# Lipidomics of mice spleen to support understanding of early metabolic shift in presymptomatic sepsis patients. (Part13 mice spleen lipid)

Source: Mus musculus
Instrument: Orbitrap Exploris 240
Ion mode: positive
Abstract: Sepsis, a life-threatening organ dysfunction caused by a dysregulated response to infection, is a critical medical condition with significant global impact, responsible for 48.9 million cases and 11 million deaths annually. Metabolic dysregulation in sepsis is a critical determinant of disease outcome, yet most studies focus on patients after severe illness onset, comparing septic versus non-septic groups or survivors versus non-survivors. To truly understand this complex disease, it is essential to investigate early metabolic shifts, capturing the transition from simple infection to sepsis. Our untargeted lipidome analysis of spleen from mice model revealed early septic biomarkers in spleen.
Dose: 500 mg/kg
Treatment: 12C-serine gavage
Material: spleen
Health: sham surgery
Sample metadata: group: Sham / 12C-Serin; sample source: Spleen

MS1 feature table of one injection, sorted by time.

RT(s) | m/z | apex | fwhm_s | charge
250 | 638.271 | 5.4e5 | 5 | -
250 | 598.149 | 4.5e5 | 5 | -
250 | 639.272 | 4.2e5 | 4 | -
250 | 599.149 | 3.9e5 | 4 | 1
250 | 617.153 | 3.5e5 | 4 | 1
250 | 640.268 | 2.8e5 | 3 | -
250 | 740.221 | 2.4e5 | 9 | -
251 | 336.260 | 4.6e5 | 4 | 3
251 | 203.086 | 2.3e5 | 5 | -
251 | 934.639 | 4.0e5 | 4 | 1
251 | 955.569 | 2.6e5 | 3 | 1
252 | 822.147 | 5.6e5 | 5 | 1
253 | 642.211 | 8.1e5 | 4 | 1
253 | 629.378 | 3.0e5 | 7 | 1
254 | 586.438 | 2.3e5 | 5 | 1
254 | 862.560 | 2.2e5 | 5 | 1
255 | 852.230 | 2.7e5 | 5 | -
256 | 758.276 | 3.0e5 | 4 | 1
257 | 812.544 | 1.4e6 | 5 | 1
257 | 795.517 | 3.6e5 | 5 | 1
258 | 538.181 | 6.3e5 | 5 | 1
261 | 856.512 | 3.3e5 | 5 | 1
261 | 886.559 | 2.3e5 | 5 | 1
262 | 726.531 | 1.3e6 | 4 | 1
262 | 670.468 | 9.7e5 | 4 | 1
262 | 838.559 | 4.7e5 | 5 | 1
262 | 698.499 | 3.6e5 | 4 | 1
262 | 818.241 | 3.0e5 | 7 | 1
262 | 574.438 | 2.9e5 | 4 | 1
263 | 822.147 | 7.1e5 | 5 | 1
263 | 714.250 | 2.9e5 | 5 | 1
264 | 783.110 | 7.0e5 | 5 | 1
264 | 1006.769 | 3.0e5 | 6 | 1
264 | 852.231 | 2.1e5 | 5 | -
265 | 790.212 | 2.2e6 | 7 | 1
265 | 503.887 | 8.6e5 | 5 | 2
265 | 804.227 | 7.2e5 | 6 | 1
265 | 727.143 | 4.1e5 | 8 | 1
265 | 808.224 | 2.8e5 | 8 | 1
265 | 853.231 | 2.1e5 | 5 | 1
265 | 667.177 | 4.6e5 | 8 | 1
266 | 780.191 | 5.6e5 | 9 | 1
266 | 496.472 | 3.6e5 | 5 | 1
266 | 836.255 | 2.1e5 | 5 | 1
267 | 788.544 | 1.5e6 | 5 | 1
267 | 771.517 | 5.2e5 | 5 | 1
267 | 337.274 | 2.8e5 | 6 | 1
267 | 793.499 | 2.3e5 | 5 | 1
268 | 445.120 | 1.4e6 | 5 | 1
268 | 355.070 | 4.7e5 | 5 | 1
268 | 221.084 | 2.6e5 | 5 | -
268 | 535.170 | 2.6e5 | 5 | 1
268 | 239.095 | 2.6e5 | 4 | -
269 | 422.399 | 1.8e6 | 5 | 1
269 | 580.228 | 8.1e5 | 5 | 1
269 | 972.164 | 3.3e5 | 10 | 1
271 | 843.601 | 1.1e6 | 5 | 1
271 | 857.615 | 8.5e5 | 4 | 1
271 | 842.579 | 3.6e5 | 5 | -
271 | 828.565 | 2.6e5 | 4 | -
271 | 806.506 | 2.3e5 | 4 | 1
273 | 823.604 | 9.5e5 | 5 | 1
273 | 412.306 | 5.3e5 | 4 | 2
274 | 595.137 | 2.0e6 | 5 | 1
274 | 501.390 | 2.4e5 | 4 | -
274 | 640.195 | 1.2e6 | 4 | -
274 | 641.196 | 7.8e5 | 4 | 1
274 | 299.062 | 4.5e5 | 4 | 1
274 | 654.211 | 3.1e5 | 5 | 1
276 | 736.543 | 2.3e5 | 6 | 1
276 | 862.559 | 2.2e5 | 5 | -
277 | 658.439 | 1.5e6 | 5 | 1
277 | 585.349 | 6.1e5 | 5 | 1
277 | 832.511 | 3.4e5 | 7 | 1
277 | 630.408 | 3.3e5 | 4 | 1
281 | 888.575 | 5.1e5 | 5 | 1
286 | 791.249 | 2.2e6 | 4 | 1
286 | 389.112 | 1.8e6 | 4 | -
286 | 223.064 | 1.7e6 | 5 | -
286 | 446.121 | 1.6e6 | 5 | -
286 | 227.449 | 1.1e6 | 7 | -
287 | 803.244 | 2.3e6 | 6 | -
287 | 359.028 | 2.1e6 | 5 | -
287 | 225.043 | 1.7e6 | 4 | -
287 | 429.089 | 1.5e6 | 5 | -
287 | 519.139 | 1.4e6 | 5 | -
287 | 268.978 | 1.4e6 | 5 | -
287 | 227.451 | 1.2e6 | 5 | -
287 | 503.107 | 1.1e6 | 5 | -
287 | 281.051 | 8.3e5 | 6 | -
287 | 285.010 | 9.7e5 | 6 | -
287 | 297.082 | 9.0e5 | 6 | -
287 | 300.061 | 7.5e5 | 5 | -
288 | 790.248 | 1.7e6 | 6 | -
288 | 817.259 | 1.5e6 | 6 | -
290 | 698.499 | 1.8e6 | 3 | 1
290 | 712.514 | 9.4e5 | 3 | 1
290 | 703.214 | 6.0e5 | 15 | -
290 | 658.439 | 4.8e5 | 4 | -
291 | 704.212 | 4.8e5 | 12 | -
291 | 875.314 | 2.8e5 | 3 | -
291 | 214.918 | 2.3e5 | 77 | -
292 | 838.559 | 1.5e6 | 5 | 1
292 | 553.197 | 1.1e6 | 5 | -
292 | 554.196 | 6.9e5 | 5 | 1
292 | 628.195 | 4.7e5 | 13 | -
292 | 912.197 | 2.8e5 | 4 | 1
292 | 661.497 | 2.1e5 | 3 | -
292 | 751.619 | 2.0e6 | 5 | 1
292 | 376.313 | 1.2e6 | 4 | 2
292 | 588.454 | 4.1e5 | 5 | 1
292 | 821.533 | 2.9e5 | 4 | 1
293 | 515.365 | 2.1e5 | 4 | -
295 | 608.465 | 2.7e5 | 6 | 1
296 | 790.211 | 1.8e6 | 5 | 1
296 | 745.154 | 9.4e5 | 5 | -
296 | 746.154 | 7.9e5 | 5 | -
296 | 783.110 | 7.1e5 | 5 | 1
296 | 747.153 | 6.4e5 | 5 | 1
296 | 804.227 | 4.6e5 | 5 | 1
296 | 818.241 | 2.2e5 | 6 | 1
297 | 614.468 | 3.3e5 | 6 | 1
298 | 864.575 | 5.5e5 | 5 | 1
298 | 836.199 | 1.3e6 | 5 | 1
298 | 752.546 | 9.2e5 | 5 | 1
298 | 645.476 | 9.1e5 | 6 | 2
298 | 696.483 | 7.8e5 | 5 | 1
300 | 430.653 | 3.2e5 | 7 | 3
301 | 519.139 | 9.0e5 | 5 | 1
301 | 503.108 | 4.7e5 | 5 | 1
302 | 624.255 | 2.3e5 | 5 | 1
303 | 878.570 | 4.6e5 | 5 | 1
306 | 804.554 | 8.1e5 | 8 | 1
307 | 566.213 | 3.4e5 | 5 | 1
307 | 469.365 | 3.2e5 | 5 | -
307 | 675.544 | 2.6e5 | 7 | -
308 | 429.373 | 5.9e5 | 5 | 1
308 | 972.164 | 2.4e5 | 9 | 1
309 | 840.575 | 8.9e5 | 6 | 1
310 | 814.559 | 9.3e5 | 6 | 1
310 | 797.533 | 2.6e5 | 6 | 1
310 | 684.455 | 2.2e5 | 5 | 1
310 | 535.170 | 5.2e5 | 6 | 1
310 | 552.197 | 2.8e5 | 7 | 1
310 | 366.373 | 2.1e5 | 5 | 1
311 | 778.538 | 5.3e5 | 6 | 1
312 | 599.365 | 4.4e5 | 12 | -
313 | 672.454 | 8.8e5 | 14 | 1
313 | 926.249 | 3.6e5 | 6 | 1
313 | 788.543 | 2.1e5 | 6 | 1
314 | 678.507 | 6.1e5 | 8 | 1
314 | 650.470 | 5.0e5 | 6 | 1
314 | 577.381 | 2.9e5 | 6 | 1
316 | 686.182 | 2.3e6 | 5 | 1
316 | 669.155 | 9.2e5 | 5 | 1
316 | 714.214 | 2.4e5 | 5 | 1
317 | 780.554 | 9.0e5 | 7 | 1
319 | 804.227 | 2.1e6 | 5 | 1
319 | 783.110 | 1.8e6 | 5 | 1
319 | 767.135 | 1.2e6 | 5 | -
319 | 768.136 | 9.8e5 | 5 | 1
319 | 818.242 | 9.3e5 | 5 | 1
319 | 745.154 | 3.4e5 | 5 | 1
319 | 763.544 | 1.7e6 | 6 | 1
320 | 462.147 | 1.6e6 | 7 | 1
320 | 701.560 | 1.5e6 | 7 | 1
320 | 612.200 | 1.1e6 | 7 | 1
320 | 339.289 | 2.7e5 | 7 | 1
321 | 445.120 | 9.6e5 | 10 | 1
321 | 790.559 | 2.1e6 | 7 | 1
321 | 795.515 | 3.3e5 | 7 | 1
321 | 755.519 | 2.1e5 | 6 | 1
322 | 773.533 | 7.9e5 | 7 | 1
323 | 804.554 | 1.9e6 | 9 | 1
323 | 808.512 | 1.3e6 | 6 | 1
325 | 426.431 | 5.1e5 | 6 | -
325 | 427.434 | 2.4e5 | 5 | -
325 | 300.145 | 3.8e5 | 77 | -
325 | 752.536 | 2.9e5 | 4 | -
325 | 282.905 | 2.5e5 | 78 | -
325 | 577.126 | 2.4e5 | 5 | -
326 | 912.197 | 1.9e6 | 5 | 1
326 | 684.454 | 1.2e6 | 5 | 1
326 | 355.070 | 7.4e5 | 5 | 1
326 | 712.293 | 7.4e5 | 5 | 1
326 | 691.172 | 5.6e5 | 5 | 1
326 | 940.229 | 5.3e5 | 5 | 1
326 | 970.259 | 4.5e5 | 4 | 1
326 | 969.260 | 4.4e5 | 5 | -
326 | 726.305 | 4.3e5 | 5 | 1
326 | 671.182 | 4.0e5 | 4 | -
326 | 299.062 | 2.9e5 | 6 | -
326 | 650.471 | 2.6e5 | 7 | 1
326 | 927.249 | 2.5e5 | 5 | 1
326 | 765.635 | 2.2e5 | 5 | -
327 | 704.523 | 1.8e6 | 9 | 1
327 | 202.078 | 1.7e6 | 5 | 1
327 | 203.086 | 3.3e5 | 5 | -
327 | 612.370 | 3.2e5 | 4 | -
327 | 697.253 | 2.9e5 | 4 | -
